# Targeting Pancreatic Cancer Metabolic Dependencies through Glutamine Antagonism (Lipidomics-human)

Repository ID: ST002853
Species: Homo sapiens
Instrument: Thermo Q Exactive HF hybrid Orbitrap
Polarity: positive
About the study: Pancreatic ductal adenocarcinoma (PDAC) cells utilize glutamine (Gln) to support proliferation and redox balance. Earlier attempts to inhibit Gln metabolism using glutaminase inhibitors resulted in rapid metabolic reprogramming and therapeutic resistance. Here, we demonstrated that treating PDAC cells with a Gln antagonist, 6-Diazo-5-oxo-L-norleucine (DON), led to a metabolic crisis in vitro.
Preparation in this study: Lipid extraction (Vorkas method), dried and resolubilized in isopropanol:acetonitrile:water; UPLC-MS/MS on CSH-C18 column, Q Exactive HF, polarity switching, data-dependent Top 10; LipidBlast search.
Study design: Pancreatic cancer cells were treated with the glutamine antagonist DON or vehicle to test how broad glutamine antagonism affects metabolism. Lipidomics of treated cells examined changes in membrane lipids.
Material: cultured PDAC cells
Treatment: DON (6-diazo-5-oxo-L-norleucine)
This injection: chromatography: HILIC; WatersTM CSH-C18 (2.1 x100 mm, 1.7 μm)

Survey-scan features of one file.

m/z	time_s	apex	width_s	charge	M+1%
665.818	1488	3.0e4	24	-	-
968.774	1488	2.9e4	17	-	-
91.030	1488	2.7e4	5	-	-
811.802	1488	2.6e4	14	-	-
659.776	1488	2.6e4	13	-	-
208.884	1488	2.6e4	16	-	-
121.973	1488	2.5e4	38	-	-
632.846	1489	1.8e5	14	-	-
77.737	1489	1.4e5	12	-	-
77.726	1489	8.5e4	9	-	-
248.931	1489	8.3e4	16	-	-
121.505	1489	8.1e4	14	-	-
698.790	1489	6.9e4	13	-	-
332.851	1489	6.5e4	22	-	-
121.527	1489	6.4e4	18	-	-
77.772	1489	6.2e4	12	-	-
586.785	1489	6.0e4	17	-	-
541.818	1489	5.8e4	23	-	-
720.773	1489	5.7e4	7	-	-
77.766	1489	4.5e4	11	-	-
77.749	1489	4.1e4	12	-	-
594.801	1489	4.1e4	22	-	-
519.824	1489	4.1e4	11	-	-
443.837	1489	3.7e4	40	-	-
674.838	1489	3.5e4	6	-	-
77.754	1489	3.4e4	17	-	-
132.102	1489	3.4e4	12	-	-
804.755	1489	3.4e4	17	-	-
559.855	1489	3.2e4	17	-	-
742.755	1489	3.0e4	20	-	-
214.028	1489	2.4e4	25	-	-
530.827	1490	1.9e5	15	-	-
121.460	1490	1.8e5	12	-	-
526.882	1490	1.5e5	16	-	-
334.864	1490	1.5e5	24	-	-
358.879	1490	1.4e5	24	1	15
77.760	1490	1.4e5	5	-	-
440.828	1490	1.3e5	20	-	-
676.810	1490	1.3e5	16	-	-
546.792	1490	1.2e5	18	-	-
636.791	1490	1.2e5	15	-	-
614.809	1490	1.0e5	17	-	-
480.821	1490	9.5e4	20	-	-
464.844	1490	9.4e4	13	-	-
77.771	1490	8.9e4	10	-	-
296.051	1490	8.4e4	28	-	-
393.863	1490	8.3e4	15	-	-
738.810	1490	7.3e4	14	-	-
800.811	1490	7.2e4	16	-	-
286.928	1490	6.0e4	19	-	-
142.967	1490	5.8e4	18	-	-
685.828	1490	5.6e4	12	-	-
466.854	1490	5.4e4	15	-	-
643.837	1490	5.4e4	15	-	-
519.836	1490	5.2e4	13	-	-
694.846	1490	5.1e4	14	-	-
84.964	1490	4.9e4	12	-	-
121.493	1490	4.8e4	8	-	-
77.749	1490	4.3e4	14	-	-
530.814	1490	4.1e4	18	-	-
121.515	1490	4.0e4	13	-	-
266.880	1490	3.8e4	24	-	-
583.811	1490	3.8e4	8	-	-
77.765	1490	3.7e4	10	-	-
121.499	1490	3.5e4	19	-	-
485.758	1490	3.5e4	17	-	-
352.899	1490	3.4e4	17	-	-
782.774	1490	3.3e4	15	-	-
77.734	1490	3.2e4	17	-	-
77.759	1490	3.1e4	37	-	-
77.783	1490	3.1e4	11	-	-
204.913	1490	2.9e4	29	-	-
758.819	1490	2.9e4	11	-	-
371.881	1490	2.3e4	12	-	-
654.828	1492	1.7e5	15	-	-
234.984	1492	1.7e5	8	-	-
234.854	1492	1.6e5	15	-	-
121.504	1492	1.5e5	12	-	-
358.892	1492	1.5e5	16	-	-
274.828	1492	1.3e5	20	-	-
716.828	1492	1.3e5	15	-	-
274.994	1492	1.2e5	8	-	-
121.482	1492	9.9e4	7	-	-
435.854	1492	9.1e4	8	-	-
398.872	1492	8.6e4	17	-	-
121.438	1492	6.3e4	16	-	-
884.793	1492	5.5e4	13	-	-
340.998	1492	5.0e4	12	-	-
497.854	1492	5.0e4	20	-	-
652.756	1492	4.8e4	16	-	-
610.864	1492	4.7e4	19	-	-
760.792	1492	4.7e4	12	-	-
906.774	1492	4.7e4	14	-	-
358.918	1492	4.5e4	17	-	-
784.733	1492	4.3e4	12	-	-
319.895	1492	4.3e4	17	-	-
186.912	1492	4.2e4	20	-	-
601.846	1492	4.1e4	20	-	-
731.752	1492	4.0e4	13	-	-
570.807	1492	3.9e4	16	-	-
121.416	1492	3.8e4	14	-	-
261.120	1492	3.8e4	21	-	-
634.818	1492	3.7e4	20	-	-
77.715	1492	3.7e4	19	-	-
484.894	1492	3.5e4	25	-	-
517.864	1492	3.5e4	10	-	-
778.828	1492	3.4e4	16	-	-
569.797	1492	3.4e4	16	-	-
477.846	1492	3.2e4	10	-	-
162.953	1492	3.0e4	24	-	-
77.754	1492	2.9e4	17	-	-
864.783	1492	2.9e4	20	-	-
334.848	1492	2.9e4	26	-	-
206.943	1492	2.8e4	32	-	-
317.996	1492	2.7e4	23	-	-
696.819	1492	2.7e4	32	-	-
77.704	1492	2.4e4	22	-	-
199.180	1492	2.4e4	18	-	-
121.459	1493	1.6e5	7	-	-
592.827	1493	1.6e5	17	1	18
77.726	1493	8.1e4	12	-	-
121.526	1493	8.1e4	7	-	-
764.737	1493	7.7e4	17	-	-
466.841	1493	7.5e4	20	-	-
698.765	1493	7.4e4	18	-	-
128.634	1493	7.2e4	20	-	-
454.841	1493	7.1e4	21	-	-
499.826	1493	7.0e4	15	-	-
605.791	1493	6.5e4	21	-	-
129.274	1493	6.3e4	18	-	-
169.980	1493	6.1e4	19	-	-
625.787	1493	5.8e4	18	-	-
572.805	1493	5.0e4	24	-	-
352.875	1493	5.0e4	20	-	-
340.767	1493	4.7e4	16	-	-
581.837	1493	4.5e4	22	-	-
539.845	1493	4.5e4	19	-	-
413.872	1493	4.4e4	17	-	-
77.766	1493	4.1e4	24	-	-
455.863	1493	3.8e4	20	-	-
590.856	1493	3.7e4	11	-	-
870.701	1493	3.6e4	18	-	-
307.896	1493	3.6e4	10	-	-
164.930	1493	3.6e4	34	-	-
156.077	1493	3.6e4	43	-	-
121.456	1493	3.4e4	8	-	-
780.802	1493	3.2e4	13	-	-
516.815	1493	3.1e4	25	-	-
976.666	1493	3.0e4	15	-	-
135.102	1493	2.6e4	14	-	-
102.975	1493	2.6e4	21	-	-
93.468	1493	2.4e4	17	-	-
729.791	1493	2.3e4	13	-	-
414.849	1494	1.9e5	20	-	-
234.852	1494	1.7e5	15	-	-
121.461	1494	1.5e5	19	-	-
128.607	1494	9.1e4	17	-	-
252.915	1494	8.8e4	25	-	-
77.739	1494	8.7e4	8	-	-
129.302	1494	7.9e4	20	-	-
128.976	1494	6.2e4	22	-	-
77.762	1494	6.0e4	14	-	-
128.931	1494	6.0e4	16	-	-
128.983	1494	5.4e4	11	-	-
390.855	1494	4.9e4	16	-	-
160.916	1494	4.6e4	20	-	-
332.900	1494	4.6e4	20	-	-
290.884	1494	4.5e4	18	-	-
526.830	1494	4.4e4	17	-	-
678.769	1494	4.3e4	24	-	-
164.920	1494	4.3e4	29	-	-
261.130	1494	4.0e4	34	-	-
561.828	1494	3.8e4	20	-	-
398.884	1494	3.7e4	16	-	-
553.813	1494	3.6e4	20	-	-
425.867	1494	3.3e4	17	-	-
121.495	1494	3.3e4	13	-	-
77.763	1494	3.2e4	20	-	-
77.756	1494	3.1e4	20	-	-
121.510	1494	2.7e4	13	-	-
378.878	1494	2.7e4	24	-	-
549.801	1494	2.6e4	20	-	-
485.828	1494	2.6e4	28	-	-
268.877	1494	2.5e4	14	-	-
77.741	1494	2.4e4	20	-	-
121.506	1495	1.3e5	6	-	-
180.964	1495	1.3e5	34	-	-
121.463	1495	9.0e4	6	-	-
348.877	1495	7.6e4	20	-	-
121.485	1495	5.6e4	6	-	-
121.439	1495	5.5e4	18	-	-
77.727	1495	5.4e4	13	-	-
122.970	1495	3.9e4	32	-	-
121.491	1495	3.8e4	17	-	-
203.170	1495	3.3e4	48	-	-
121.511	1495	3.3e4	17	-	-
77.768	1495	3.3e4	15	-	-
486.116	1495	3.2e4	20	-	-
128.849	1495	3.2e4	23	-	-
121.517	1495	2.8e4	10	-	-
166.922	1495	2.5e4	22	-	-
444.851	1495	2.5e4	17	-	-
128.916	1495	2.5e4	18	-	-
622.778	1495	2.4e4	34	-	-
77.761	1497	1.1e5	4	-	-
121.483	1497	1.0e5	5	-	-
121.462	1497	9.1e4	5	-	-
252.025	1497	8.6e4	34	-	-
77.738	1497	8.2e4	6	-	-
121.528	1497	5.8e4	5	-	-
822.792	1497	4.8e4	22	-	-
250.891	1497	4.2e4	30	-	-
77.760	1497	4.1e4	9	-	-
216.226	1497	3.7e4	20	-	-
185.127	1497	3.5e4	55	-	-
77.716	1497	3.5e4	9	-	-
769.810	1497	3.3e4	25	-	-
125.071	1497	3.1e4	13	-	-
193.095	1497	2.9e4	26	-	-
113.116	1497	2.4e4	14	-	-
842.801	1497	2.3e4	16	-	-
121.505	1498	1.3e5	9	-	-
77.772	1498	7.6e4	19	-	-
711.756	1498	5.1e4	28	-	-
817.719	1498	3.3e4	21	-	-
226.888	1498	2.9e4	33	-	-
121.494	1498	2.6e4	8	-	-
77.760	1499	8.8e4	10	-	-
204.220	1499	4.1e4	50	-	-
623.828	1499	3.6e4	26	-	-
120.972	1501	1.9e5	45	-	-
77.737	1501	7.2e4	11	-	-
128.938	1501	4.5e4	9	-	-
121.481	1501	2.9e4	21	-	-
142.134	1502	2.7e4	92	-	-
180.939	1502	2.6e4	26	-	-
121.506	1503	4.8e4	11	-	-
203.172	1504	3.0e4	7	-	-
602.782	1504	2.3e4	13	-	-
122.006	1507	1.8e5	65	-	-
203.956	1507	1.6e5	43	-	-
140.971	1507	1.4e5	44	-	-
485.930	1507	2.6e4	12	-	-
228.006	1507	2.6e4	16	-	-
121.460	1508	4.3e4	11	-	-
203.276	1515	3.0e4	12	-	-
97.974	1520	2.4e4	20	-	-
162.009	1522	2.4e4	33	-	-
236.897	1523	5.2e4	22	-	-
302.868	1523	3.1e4	19	-	-
260.912	1523	3.1e4	14	-	-
74.072	1523	2.3e4	29	-	-
170.925	1524	2.6e4	22	-	-
284.867	1527	6.1e4	14	-	-
250.892	1527	4.1e4	17	-	-
220.919	1527	3.0e4	17	-	-
324.859	1527	2.7e4	14	-	-
146.926	1528	3.8e4	14	-	-
143.011	1528	2.5e4	40	-	-
197.060	1530	1.2e5	34	-	-
184.920	1530	2.5e4	19	-	-
218.895	1531	1.6e5	14	-	-
252.871	1531	3.2e4	14	-	-
212.150	1531	2.6e4	22	-	-
121.460	1531	2.6e4	14	-	-
98.009	1531	2.3e4	32	-	-
266.865	1533	4.3e4	14	-	-
121.504	1533	2.4e4	11	-	-
300.841	1534	5.1e4	13	-	-
121.457	1535	2.6e4	8	-	-
178.903	1537	1.2e5	31	-	-
200.894	1537	3.2e4	17	-	-
234.869	1538	1.3e5	44	-	-
282.839	1538	6.0e4	27	-	-
218.892	1538	4.0e4	45	-	-
338.805	1541	3.1e4	32	-	-
203.171	1541	2.9e4	56	-	-
212.040	1541	2.4e4	39	-	-
97.974	1541	2.3e4	38	-	-
398.760	1543	2.6e4	34	-	-
94.914	1544	3.8e4	19	-	-
232.040	1546	3.0e4	30	-	-
180.872	1547	4.3e4	21	-	-
168.898	1547	3.1e4	25	-	-
414.734	1547	2.6e4	25	-	-
198.923	1549	1.4e5	30	-	-
298.813	1549	1.3e5	27	-	-
232.842	1549	5.8e4	17	-	-
138.920	1549	4.6e4	21	-	-
354.779	1549	4.5e4	25	-	-
137.980	1549	4.5e4	30	-	-
370.753	1549	3.7e4	17	-	-
245.979	1549	2.5e4	31	-	-
216.868	1550	7.0e4	28	-	-
234.866	1550	5.1e4	25	1	16
300.811	1550	3.3e4	28	-	-
276.831	1550	2.6e4	20	-	-
121.460	1550	2.6e4	14	-	-
454.726	1550	2.4e4	31	-	-
172.919	1550	2.3e4	24	-	-
314.787	1553	1.3e5	17	-	-
316.785	1553	4.7e4	18	-	-
196.875	1553	4.4e4	27	-	-
121.504	1553	2.7e4	8	-	-
77.760	1553	2.3e4	14	-	-
153.958	1554	9.4e4	31	-	-
332.788	1554	8.2e4	25	-	-
152.920	1554	4.2e4	24	-	-
176.918	1554	4.1e4	21	-	-
252.841	1554	3.7e4	28	-	-
94.947	1554	3.6e4	15	-	-
375.213	1555	3.1e4	42	1	21
121.505	1555	2.7e4	11	-	-
121.462	1557	2.7e4	7	-	-
77.761	1557	2.3e4	8	-	-
212.151	1558	2.4e4	21	-	-
316.815	1564	6.5e4	38	-	-
121.460	1564	2.5e4	31	-	-
268.845	1565	3.2e4	42	-	-
121.505	1565	2.6e4	30	-	-
203.172	1566	2.7e4	7	-	-
203.275	1569	2.8e4	18	-	-
121.504	1569	2.5e4	8	-	-
300.841	1572	3.6e4	18	-	-
218.895	1573	8.4e4	24	-	-
143.011	1573	2.7e4	18	-	-
236.893	1575	2.7e4	18	-	-
202.918	1575	2.5e4	24	-	-
252.871	1576	4.7e4	22	-	-
284.867	1576	2.4e4	19	-	-
212.150	1587	3.0e4	28	-	-
98.009	1587	2.9e4	46	-	-
77.760	1593	2.3e4	28	-	-
98.010	1594	2.6e4	10	-	-
212.152	1596	2.8e4	8	-	-
121.460	1596	2.5e4	18	-	-
143.011	1601	2.7e4	8	-	-
121.504	1607	2.5e4	33	-	-
121.506	1609	2.4e4	18	-	-
121.461	1609	2.4e4	7	-	-
143.011	1611	2.6e4	17	-	-
212.040	1614	3.1e4	42	-	-
97.975	1614	2.9e4	33	-	-
203.956	1615	2.6e4	92	-	-
121.459	1618	2.4e4	11	-	-
123.016	1621	2.3e4	8	-	-
121.460	1622	2.4e4	24	-	-
121.504	1637	2.6e4	22	-	-
77.760	1637	2.3e4	12	-	-
212.152	1640	3.2e4	42	-	-
123.066	1640	2.4e4	25	-	-
121.461	1644	2.3e4	11	-	-
212.039	1647	3.2e4	50	-	-
97.974	1647	3.1e4	21	-	-
123.016	1647	2.4e4	50	-	-
121.461	1648	2.5e4	7	-	-
77.759	1652	2.3e4	10	-	-
121.458	1657	2.4e4	11	-	-
143.011	1661	2.9e4	50	-	-
121.503	1661	2.5e4	8	-	-
121.504	1665	2.4e4	14	-	-
212.039	1676	3.4e4	25	-	-
97.975	1677	3.3e4	78	-	-
121.460	1679	2.6e4	35	-	-
121.506	1693	2.6e4	14	-	-
121.505	1696	2.6e4	18	-	-
212.040	1703	3.4e4	47	-	-
121.461	1705	2.5e4	24	-	-
98.009	1708	3.1e4	32	-	-
143.011	1711	2.6e4	33	-	-
121.459	1712	2.5e4	26	-	-
121.458	1715	2.6e4	14	-	-
212.150	1722	3.5e4	35	-	-
98.009	1722	3.1e4	17	-	-
123.065	1722	2.5e4	89	-	-
132.966	1722	2.3e4	8	-	-
121.503	1726	2.4e4	17	-	-
121.504	1733	2.5e4	10	-	-
121.501	1739	2.4e4	4	-	-
121.503	1740	2.4e4	15	-	-
121.501	1757	2.6e4	11	-	-
121.504	1758	2.5e4	25	-	-
212.039	1764	3.5e4	58	-	-
132.966	1764	2.5e4	28	-	-
121.504	1768	2.5e4	10	-	-
98.009	1773	3.2e4	32	-	-
121.460	1775	2.5e4	20	-	-
121.459	1794	2.6e4	7	-	-
